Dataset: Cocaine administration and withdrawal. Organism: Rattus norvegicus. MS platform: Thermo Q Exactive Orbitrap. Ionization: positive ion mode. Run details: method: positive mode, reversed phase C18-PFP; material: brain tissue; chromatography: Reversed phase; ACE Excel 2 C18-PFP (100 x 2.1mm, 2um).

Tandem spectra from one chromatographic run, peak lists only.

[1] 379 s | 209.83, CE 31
mzs: [177.94, 177.21, 167.06, 139.17, 179.93, 182.00, 163.99, 192.04, 191.02, 163.06, 178.95, 195.10]
intensities: [100, 15, 13, 9, 8, 7, 6, 6, 6, 5, 3, 3]

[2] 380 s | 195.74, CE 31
mzs: [163.98]
intensities: [100]

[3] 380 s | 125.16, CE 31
mzs: [107.03, 93.11, 125.02]
intensities: [100, 11, 10]

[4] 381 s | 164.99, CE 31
mzs: [133.00, 132.00, 133.98, 117.99, 149.89]
intensities: [100, 70, 40, 15, 4]

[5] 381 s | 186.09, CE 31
mzs: [154.03, 167.08, 110.04, 168.98, 168.10, 157.14, 153.19, 142.98, 139.15, 170.04, 140.22, 141.04, 149.13, 126.15, 158.15, 141.99, 171.93, 138.31, 155.01, 111.15, 151.15, 156.04]
intensities: [100, 74, 51, 32, 22, 18, 14, 13, 12, 11, 8, 8, 8, 6, 6, 6, 6, 5, 5, 5, 4, 4]

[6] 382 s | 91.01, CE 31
mzs: [72.18, 73.11, 62.00, 59.19, 63.32, 74.10, 79.12]
intensities: [100, 23, 18, 13, 11, 8, 3]

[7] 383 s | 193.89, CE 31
mzs: [162.05, 149.03, 175.12, 161.05, 164.88, 147.05, 180.02, 176.19, 163.01, 148.17, 166.10, 135.05, 149.99, 150.96, 121.13]
intensities: [100, 45, 33, 31, 28, 25, 8, 7, 6, 5, 5, 4, 4, 4, 3]

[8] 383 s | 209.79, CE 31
mzs: [177.86, 139.05, 163.99, 167.12, 179.90, 162.94, 181.98]
intensities: [100, 7, 6, 6, 4, 4, 4]

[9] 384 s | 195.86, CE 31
mzs: [163.92]
intensities: [100]

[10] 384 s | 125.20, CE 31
mzs: [107.00, 93.04, 125.10, 97.13]
intensities: [100, 10, 10, 3]

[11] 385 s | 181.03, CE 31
mzs: [148.94, 134.14, 133.14, 135.09, 163.06, 151.99, 105.01]
intensities: [100, 72, 41, 24, 8, 5, 4]

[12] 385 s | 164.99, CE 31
mzs: [133.01, 131.98, 133.95, 117.99]
intensities: [100, 27, 16, 6]

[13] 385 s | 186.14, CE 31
mzs: [167.07, 110.10, 169.03, 153.93, 170.07, 168.08, 143.04, 139.07, 157.12, 140.99, 158.04, 140.04, 153.02, 155.01, 149.23, 104.11, 125.02, 141.99, 138.24, 111.17, 159.06, 156.02]
intensities: [100, 76, 62, 51, 30, 28, 26, 25, 25, 23, 11, 10, 10, 9, 9, 9, 8, 7, 7, 7, 7, 6]

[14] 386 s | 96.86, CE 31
mzs: [79.05, 69.12, 55.17, 97.05, 56.16, 67.04]
intensities: [100, 88, 37, 6, 5, 5]

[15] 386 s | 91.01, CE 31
mzs: [72.14, 73.14, 63.20, 61.17, 79.16, 62.21, 91.36, 74.26]
intensities: [100, 82, 38, 13, 10, 9, 9, 9]

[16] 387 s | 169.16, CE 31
mzs: [136.94, 151.08, 141.12, 123.10, 150.20, 152.09, 125.01, 107.17, 109.23, 140.13, 155.06, 133.13, 149.10]
intensities: [100, 96, 65, 21, 15, 12, 8, 6, 5, 4, 4, 3, 3]

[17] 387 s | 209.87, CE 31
mzs: [177.92, 163.98, 163.14, 167.06, 139.22, 179.92]
intensities: [100, 5, 4, 4, 3, 3]

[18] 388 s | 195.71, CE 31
mzs: [164.04]
intensities: [100]

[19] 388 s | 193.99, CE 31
mzs: [161.93, 149.01, 175.06, 147.05, 164.97, 160.92, 180.01, 176.11, 148.12]
intensities: [100, 22, 11, 9, 8, 6, 5, 3, 3]

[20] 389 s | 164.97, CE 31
mzs: [133.00, 132.01, 133.96, 117.99]
intensities: [100, 31, 18, 8]

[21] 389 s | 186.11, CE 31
mzs: [167.05, 110.05, 169.99, 169.04, 153.96, 168.14, 157.10, 142.99, 139.18, 141.06, 149.07, 140.06, 153.29, 103.97, 155.02, 158.06, 111.08, 126.11, 159.01, 125.00, 142.06, 120.05]
intensities: [100, 72, 49, 46, 32, 29, 22, 21, 17, 14, 11, 11, 10, 8, 8, 8, 8, 8, 6, 6, 6, 6]

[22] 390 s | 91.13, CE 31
mzs: [73.16, 72.10, 62.36, 61.21, 59.12, 74.28, 78.71, 63.12, 57.85, 79.35]
intensities: [100, 38, 27, 27, 13, 11, 6, 4, 4, 3]

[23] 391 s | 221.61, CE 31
mzs: [178.09, 203.07, 189.92, 189.07, 204.10, 175.00, 175.97, 162.97, 193.07, 119.13, 127.11, 206.69, 190.96, 165.12, 177.07, 141.13, 194.11, 191.96, 207.90, 179.04, 151.11, 121.09]
intensities: [100, 96, 86, 47, 45, 44, 43, 34, 19, 17, 15, 13, 12, 11, 11, 9, 9, 9, 6, 6, 5, 5]

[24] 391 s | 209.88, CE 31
mzs: [177.90, 163.97, 167.08, 139.06]
intensities: [100, 6, 4, 3]

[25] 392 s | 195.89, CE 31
mzs: [163.98]
intensities: [100]

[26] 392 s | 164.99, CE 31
mzs: [132.97, 132.04, 134.04, 117.99]
intensities: [100, 27, 15, 6]

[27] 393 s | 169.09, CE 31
mzs: [151.09, 137.03, 141.12, 150.18, 123.16, 152.17, 107.12, 140.31, 149.06, 109.12, 125.01, 136.09, 126.11]
intensities: [100, 76, 67, 19, 19, 10, 8, 7, 7, 6, 6, 4, 3]

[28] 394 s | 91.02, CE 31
mzs: [72.14, 73.09, 63.13, 60.08, 59.00, 61.16]
intensities: [100, 68, 26, 8, 8, 6]

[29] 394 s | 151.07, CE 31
mzs: [132.97, 107.12, 123.16, 132.03, 122.04, 109.16, 93.18, 121.11, 131.28, 89.10, 124.14]
intensities: [100, 70, 64, 37, 20, 18, 8, 6, 6, 4, 4]

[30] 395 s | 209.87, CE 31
mzs: [177.89, 164.07, 163.02]
intensities: [100, 6, 3]

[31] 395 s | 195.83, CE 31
mzs: [163.97]
intensities: [100]

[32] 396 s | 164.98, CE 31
mzs: [133.01, 132.01, 133.96, 118.02]
intensities: [100, 22, 13, 5]

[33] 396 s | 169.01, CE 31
mzs: [151.06, 136.93, 141.10, 123.11, 150.19, 152.15, 148.98, 140.21, 107.17, 109.21, 125.02, 133.08, 127.13]
intensities: [100, 74, 70, 20, 20, 11, 8, 7, 6, 5, 5, 3, 3]

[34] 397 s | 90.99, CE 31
mzs: [73.15, 72.11, 62.95, 59.06, 61.95, 74.17, 70.92]
intensities: [100, 40, 17, 12, 12, 3, 3]

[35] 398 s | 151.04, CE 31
mzs: [132.98, 131.90, 107.13, 123.08, 109.18, 122.09, 121.07, 93.12]
intensities: [100, 38, 36, 34, 11, 10, 4, 4]

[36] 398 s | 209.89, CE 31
mzs: [177.89, 164.00]
intensities: [100, 5]

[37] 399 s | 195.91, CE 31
mzs: [163.96]
intensities: [100]

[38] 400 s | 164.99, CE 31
mzs: [132.97, 132.02, 133.96, 118.01]
intensities: [100, 25, 15, 5]

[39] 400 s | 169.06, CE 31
mzs: [151.08, 141.11, 137.03, 123.15, 150.18, 152.14, 107.15, 140.32, 109.13, 148.93, 125.13, 136.12]
intensities: [100, 60, 40, 23, 19, 9, 8, 7, 6, 5, 5, 4]

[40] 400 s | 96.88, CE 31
mzs: [79.03, 69.15, 55.35]
intensities: [100, 13, 7]

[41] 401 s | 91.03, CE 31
mzs: [73.13, 72.03, 63.12, 79.29, 78.42, 59.21]
intensities: [100, 46, 19, 10, 6, 5]

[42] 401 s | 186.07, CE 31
mzs: [167.05, 169.98, 110.05, 169.06, 168.16, 139.08, 143.08, 157.11, 141.00, 120.10, 123.06, 152.91, 144.01, 140.07, 95.11, 149.23, 151.15, 138.25, 154.00, 104.15, 77.14, 158.14]
intensities: [100, 94, 56, 55, 28, 28, 27, 23, 15, 14, 12, 12, 11, 11, 9, 9, 9, 8, 8, 8, 8, 6]

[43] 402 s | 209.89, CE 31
mzs: [177.97, 163.98, 167.13]
intensities: [100, 6, 3]

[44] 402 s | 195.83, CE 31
mzs: [163.94]
intensities: [100]

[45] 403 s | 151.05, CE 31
mzs: [132.97, 131.93, 107.08, 123.12, 109.11, 122.09, 93.10]
intensities: [100, 52, 35, 27, 10, 7, 4]

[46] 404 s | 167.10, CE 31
mzs: [134.95, 148.96, 121.15, 120.11, 139.07, 123.07, 134.11, 107.21, 138.12, 125.21, 150.05, 152.87, 132.96]
intensities: [100, 43, 20, 12, 12, 12, 11, 6, 5, 5, 5, 5, 3]

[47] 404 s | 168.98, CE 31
mzs: [151.09, 141.15, 137.07, 123.14, 150.16, 152.07, 107.12, 109.20, 140.10, 148.99, 136.31]
intensities: [100, 49, 22, 20, 16, 8, 6, 6, 5, 4, 3]

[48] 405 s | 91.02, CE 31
mzs: [73.06, 71.99]
intensities: [100, 9]

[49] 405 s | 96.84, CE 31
mzs: [79.04, 69.11, 55.17]
intensities: [100, 8, 3]

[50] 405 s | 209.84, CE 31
mzs: [177.90, 164.09, 163.09, 167.05, 139.08]
intensities: [100, 5, 4, 4, 3]

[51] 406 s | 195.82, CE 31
mzs: [163.98]
intensities: [100]

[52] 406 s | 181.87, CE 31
mzs: [134.16, 148.99, 135.11, 133.16, 163.06, 164.08, 149.98, 136.19, 162.01, 140.11, 153.04]
intensities: [100, 78, 47, 46, 12, 12, 9, 4, 4, 3, 3]

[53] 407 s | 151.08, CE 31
mzs: [132.98, 131.96, 107.14, 123.12, 109.13, 122.18, 93.13]
intensities: [100, 59, 38, 27, 12, 6, 4]

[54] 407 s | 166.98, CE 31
mzs: [135.03, 149.04, 121.09, 120.08, 139.11, 123.15, 134.00, 138.09, 148.12, 125.17, 107.16, 133.06, 105.05, 150.14, 136.07, 95.15, 109.17, 122.29, 111.09, 124.07, 132.05]
intensities: [100, 67, 28, 27, 27, 21, 18, 12, 11, 10, 9, 7, 5, 5, 4, 4, 4, 3, 3, 3, 3]

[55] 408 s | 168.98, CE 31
mzs: [151.09, 141.13, 150.32, 123.14, 137.00, 152.15, 107.14, 109.23, 140.10, 149.01, 95.13]
intensities: [100, 61, 26, 17, 16, 9, 8, 6, 5, 4, 3]

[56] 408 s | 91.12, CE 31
mzs: [73.07, 63.10]
intensities: [100, 4]

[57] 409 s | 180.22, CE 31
mzs: [134.14, 133.13, 163.08, 162.05, 135.17, 151.00, 147.94, 161.34, 152.00, 132.21, 149.06, 123.06, 153.15, 105.06, 137.09]
intensities: [100, 71, 69, 27, 26, 20, 13, 12, 9, 7, 4, 3, 3, 3, 3]

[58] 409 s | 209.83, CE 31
mzs: [177.89, 164.04, 163.05, 139.14, 167.08]
intensities: [100, 7, 6, 5, 4]

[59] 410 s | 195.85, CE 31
mzs: [163.89, 178.00, 177.06, 167.06]
intensities: [100, 5, 3, 3]

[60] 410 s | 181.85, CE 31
mzs: [134.13, 148.99, 133.10, 135.08, 163.99, 163.06, 136.13, 149.99, 153.05]
intensities: [100, 48, 43, 40, 14, 12, 6, 5, 4]

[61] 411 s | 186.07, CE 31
mzs: [170.08, 167.06, 169.05, 110.09, 168.17, 139.09, 143.05, 157.14, 120.00, 123.19, 95.12, 141.02, 104.03, 151.18, 77.12, 140.06, 111.20, 149.17, 138.21, 143.99, 153.15, 158.27]
intensities: [100, 64, 49, 30, 22, 19, 18, 15, 11, 11, 10, 9, 8, 7, 6, 6, 6, 6, 6, 5, 4, 4]

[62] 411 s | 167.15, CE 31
mzs: [149.04, 135.05, 121.16, 139.15, 120.10, 123.05, 148.25, 107.17, 125.07, 150.18, 138.17, 105.03, 134.37, 109.14, 124.11, 122.35, 140.09, 111.06, 95.04, 131.94, 97.08]
intensities: [100, 63, 46, 41, 35, 23, 15, 14, 13, 13, 10, 9, 7, 6, 6, 5, 5, 4, 4, 4, 3]

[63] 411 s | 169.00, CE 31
mzs: [151.08, 141.10, 150.15, 123.19, 152.09, 137.07, 107.16, 140.07, 109.19]
intensities: [100, 53, 20, 18, 8, 7, 7, 7, 6]
